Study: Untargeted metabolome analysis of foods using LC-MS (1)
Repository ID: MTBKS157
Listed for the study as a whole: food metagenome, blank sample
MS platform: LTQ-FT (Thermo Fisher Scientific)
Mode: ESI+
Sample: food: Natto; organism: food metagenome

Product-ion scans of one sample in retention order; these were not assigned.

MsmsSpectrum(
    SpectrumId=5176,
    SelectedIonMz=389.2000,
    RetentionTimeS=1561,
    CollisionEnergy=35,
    mz=[132.0450, 169.0533, 221.0617, 240.0127, 258.2411, 318.2210, 353.1648, 354.2306, 371.2222, 372.1279],
    I=[4, 2, 2, 10, 4, 2, 3, 3, 100, 41]
)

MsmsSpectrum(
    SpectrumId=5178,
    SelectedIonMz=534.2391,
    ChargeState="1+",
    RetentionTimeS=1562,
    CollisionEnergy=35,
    mz=[245.1240, 346.1447, 364.1412, 387.1520, 415.1598, 498.2903, 516.2222],
    I=[8, 5, 5, 3, 35, 3, 100]
)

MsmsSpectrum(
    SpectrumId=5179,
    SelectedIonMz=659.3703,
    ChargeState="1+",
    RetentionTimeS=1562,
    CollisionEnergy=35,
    mz=[428.3491, 432.2507, 433.2602, 445.3884, 456.3882, 527.3657, 528.3829, 641.6045, 642.4066, 643.3870],
    I=[20, 32, 16, 39, 18, 45, 28, 15, 100, 66]
)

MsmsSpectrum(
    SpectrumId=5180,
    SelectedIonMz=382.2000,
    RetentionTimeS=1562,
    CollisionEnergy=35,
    mz=[133.0097, 221.0931, 222.1717, 235.0482, 243.2028, 249.0787, 250.0229, 277.1489, 364.1739, 365.1450],
    I=[7, 20, 11, 33, 7, 72, 100, 19, 46, 9]
)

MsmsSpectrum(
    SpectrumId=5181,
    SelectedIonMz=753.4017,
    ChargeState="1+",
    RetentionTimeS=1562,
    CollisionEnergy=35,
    mz=[235.2056, 253.1577, 466.2720, 478.3186, 484.3666, 501.4024, 616.4924, 625.4453, 735.4493, 736.3998],
    I=[17, 28, 19, 100, 15, 28, 63, 89, 27, 19]
)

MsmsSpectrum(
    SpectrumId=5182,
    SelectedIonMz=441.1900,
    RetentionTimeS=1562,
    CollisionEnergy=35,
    mz=[167.8996, 186.0312, 276.1392, 341.2543, 422.7195],
    I=[3, 4, 100, 3, 6]
)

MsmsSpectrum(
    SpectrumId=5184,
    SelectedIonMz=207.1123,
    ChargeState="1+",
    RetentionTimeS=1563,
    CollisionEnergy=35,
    mz=[87.0270, 89.0072, 177.0922, 188.9837, 192.9369],
    I=[18, 13, 12, 100, 69]
)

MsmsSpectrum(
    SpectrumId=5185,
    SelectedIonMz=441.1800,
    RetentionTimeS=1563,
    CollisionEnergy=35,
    mz=[186.1284, 276.1336, 325.0924, 341.1709, 349.2537, 351.3541, 405.1327, 422.3622, 423.2171, 432.3745],
    I=[3, 100, 3, 7, 3, 3, 6, 12, 12, 8]
)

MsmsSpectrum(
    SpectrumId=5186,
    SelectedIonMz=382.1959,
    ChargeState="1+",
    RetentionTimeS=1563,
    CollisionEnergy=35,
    mz=[207.0922, 221.2724, 222.1325, 235.1030, 249.0912, 250.1282, 277.1630, 364.1576, 365.2674, 372.8752],
    I=[8, 18, 12, 29, 81, 100, 17, 55, 5, 8]
)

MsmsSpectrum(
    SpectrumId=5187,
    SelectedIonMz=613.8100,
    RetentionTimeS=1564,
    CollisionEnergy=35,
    mz=[217.1934, 314.2737, 315.2613, 383.2296, 401.2919, 402.3426, 577.5540, 578.5286, 595.4308, 596.5032],
    I=[12, 57, 12, 16, 64, 13, 9, 12, 100, 52]
)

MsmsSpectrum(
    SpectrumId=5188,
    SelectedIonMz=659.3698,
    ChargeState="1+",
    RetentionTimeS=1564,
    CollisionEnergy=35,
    mz=[428.2986, 432.2654, 433.2486, 445.3801, 456.2947, 527.3981, 528.3749, 641.5844, 642.4202, 643.4251],
    I=[12, 42, 11, 21, 15, 45, 18, 22, 100, 35]
)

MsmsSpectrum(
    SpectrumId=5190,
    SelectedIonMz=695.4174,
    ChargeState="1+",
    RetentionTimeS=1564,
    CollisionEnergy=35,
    mz=[323.1271, 340.2665, 341.3383, 437.3989, 463.3941, 479.3092, 480.3655, 497.4453, 677.3817, 678.4401],
    I=[9, 17, 12, 85, 40, 11, 100, 87, 33, 13]
)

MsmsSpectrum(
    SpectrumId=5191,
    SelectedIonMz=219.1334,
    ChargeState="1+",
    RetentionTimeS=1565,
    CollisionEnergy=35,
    mz=[132.0627, 173.0268, 201.0054],
    I=[38, 71, 100]
)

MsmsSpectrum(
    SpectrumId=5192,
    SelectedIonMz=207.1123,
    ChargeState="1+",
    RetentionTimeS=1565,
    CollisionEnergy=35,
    mz=[146.1381, 152.1792, 161.1048, 178.9333, 189.0707, 189.9145],
    I=[7, 16, 10, 20, 100, 47]
)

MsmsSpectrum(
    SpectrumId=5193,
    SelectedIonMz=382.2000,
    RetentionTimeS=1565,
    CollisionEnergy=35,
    mz=[222.2614, 235.0590, 248.9832, 250.0245, 277.1638, 334.1486, 364.2353, 364.9859, 372.8381, 373.8556],
    I=[15, 29, 100, 81, 17, 16, 53, 14, 30, 14]
)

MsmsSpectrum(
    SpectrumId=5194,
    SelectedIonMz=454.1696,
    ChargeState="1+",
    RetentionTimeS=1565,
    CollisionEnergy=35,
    mz=[244.3014, 251.2667, 266.1054, 338.3518, 351.4209, 408.3734, 409.4467, 435.3477, 436.3850, 444.9410],
    I=[21, 13, 14, 20, 12, 15, 17, 100, 31, 63]
)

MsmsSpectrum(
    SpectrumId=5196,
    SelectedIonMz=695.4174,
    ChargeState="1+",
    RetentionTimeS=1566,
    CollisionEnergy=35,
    mz=[323.3615, 340.3105, 341.3521, 366.1874, 437.2862, 463.4096, 480.3558, 497.3537, 677.5261, 678.5779],
    I=[10, 17, 12, 8, 83, 44, 100, 89, 26, 13]
)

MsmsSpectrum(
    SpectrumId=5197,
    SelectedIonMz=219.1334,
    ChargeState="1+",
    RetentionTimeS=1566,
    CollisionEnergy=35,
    mz=[132.0746, 173.0293, 201.0388],
    I=[38, 79, 100]
)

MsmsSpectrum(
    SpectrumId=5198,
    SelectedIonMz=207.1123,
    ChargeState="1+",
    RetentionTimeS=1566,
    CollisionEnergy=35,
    mz=[112.9761, 151.1809, 158.8203, 160.9951, 161.9139, 175.1392, 179.0135, 188.9986, 190.1678, 198.1230],
    I=[28, 31, 25, 27, 29, 19, 45, 100, 10, 22]
)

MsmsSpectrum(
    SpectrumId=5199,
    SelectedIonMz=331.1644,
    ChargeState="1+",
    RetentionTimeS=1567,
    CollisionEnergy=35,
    mz=[156.0244, 199.0671, 200.0574, 217.1225, 228.1055, 242.1186, 312.2554, 313.2047, 314.1812, 322.2858],
    I=[100, 93, 56, 30, 18, 16, 28, 55, 37, 15]
)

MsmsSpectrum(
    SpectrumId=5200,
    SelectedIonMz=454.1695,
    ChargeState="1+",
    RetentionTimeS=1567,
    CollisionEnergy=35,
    mz=[244.1818, 251.1467, 277.1286, 338.2409, 341.1724, 394.3853, 409.1194, 435.2772, 436.2831, 444.7873],
    I=[65, 16, 24, 27, 23, 15, 16, 100, 48, 41]
)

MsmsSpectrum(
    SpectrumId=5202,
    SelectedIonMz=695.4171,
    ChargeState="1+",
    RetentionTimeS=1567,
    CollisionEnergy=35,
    mz=[323.2256, 340.3890, 341.2465, 437.3524, 463.3280, 479.3459, 480.4178, 497.3689, 677.5110, 678.4462],
    I=[7, 24, 11, 83, 40, 12, 100, 87, 21, 17]
)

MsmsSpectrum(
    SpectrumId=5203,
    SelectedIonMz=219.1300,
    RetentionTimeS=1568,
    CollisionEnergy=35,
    mz=[131.9837, 173.0931, 200.9995],
    I=[37, 71, 100]
)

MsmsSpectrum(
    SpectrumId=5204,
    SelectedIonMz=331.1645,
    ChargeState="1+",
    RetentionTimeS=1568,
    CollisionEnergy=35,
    mz=[156.0941, 199.0694, 200.1129, 217.2322, 228.1630, 243.2516, 312.3687, 313.3080, 314.2772, 321.8057],
    I=[100, 77, 27, 20, 11, 11, 30, 63, 22, 15]
)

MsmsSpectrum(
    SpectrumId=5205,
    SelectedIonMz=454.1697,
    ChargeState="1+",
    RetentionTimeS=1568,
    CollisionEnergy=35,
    mz=[244.2675, 290.3076, 305.2072, 322.2776, 379.9740, 382.0408, 418.3618, 435.3338, 436.3410, 445.8587],
    I=[36, 25, 20, 29, 45, 17, 40, 75, 100, 31]
)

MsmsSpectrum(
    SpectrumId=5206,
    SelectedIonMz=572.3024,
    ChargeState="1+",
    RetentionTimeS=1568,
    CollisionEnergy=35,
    mz=[313.2546, 331.1607, 358.2422, 359.2136, 360.2812, 426.3020, 554.3334, 555.3281],
    I=[3, 100, 15, 18, 3, 2, 77, 7]
)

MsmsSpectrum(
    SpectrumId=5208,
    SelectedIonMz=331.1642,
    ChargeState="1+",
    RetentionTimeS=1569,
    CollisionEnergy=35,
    mz=[156.1117, 199.0877, 200.1464, 217.1577, 228.0716, 242.0484, 243.2135, 312.1938, 313.2352, 314.2075],
    I=[85, 100, 47, 30, 18, 21, 16, 30, 77, 27]
)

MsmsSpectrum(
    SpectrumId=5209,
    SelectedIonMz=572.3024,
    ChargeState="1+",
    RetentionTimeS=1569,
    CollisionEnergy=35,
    mz=[234.2013, 313.2633, 331.1841, 358.1758, 359.1987, 360.2608, 537.3508, 553.6972, 554.4066, 555.3041],
    I=[2, 4, 100, 12, 17, 3, 2, 7, 63, 12]
)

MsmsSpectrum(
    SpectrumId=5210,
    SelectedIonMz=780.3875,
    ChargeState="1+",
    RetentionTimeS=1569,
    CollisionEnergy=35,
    mz=[243.1437, 419.2653, 437.3114, 536.3354, 554.3856, 675.4286, 744.4899, 761.8153, 762.4692, 763.5103],
    I=[5, 7, 100, 6, 18, 8, 13, 6, 36, 3]
)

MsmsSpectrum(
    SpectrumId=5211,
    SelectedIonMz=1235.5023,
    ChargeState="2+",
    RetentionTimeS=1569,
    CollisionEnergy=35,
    mz=[1868.6193, 1939.0255, 1953.0863, 1965.0714, 1973.9700, 1978.1373, 1985.8619, 1992.7073, 1994.2010, 1998.2352],
    I=[24, 21, 37, 25, 48, 18, 22, 65, 40, 100]
)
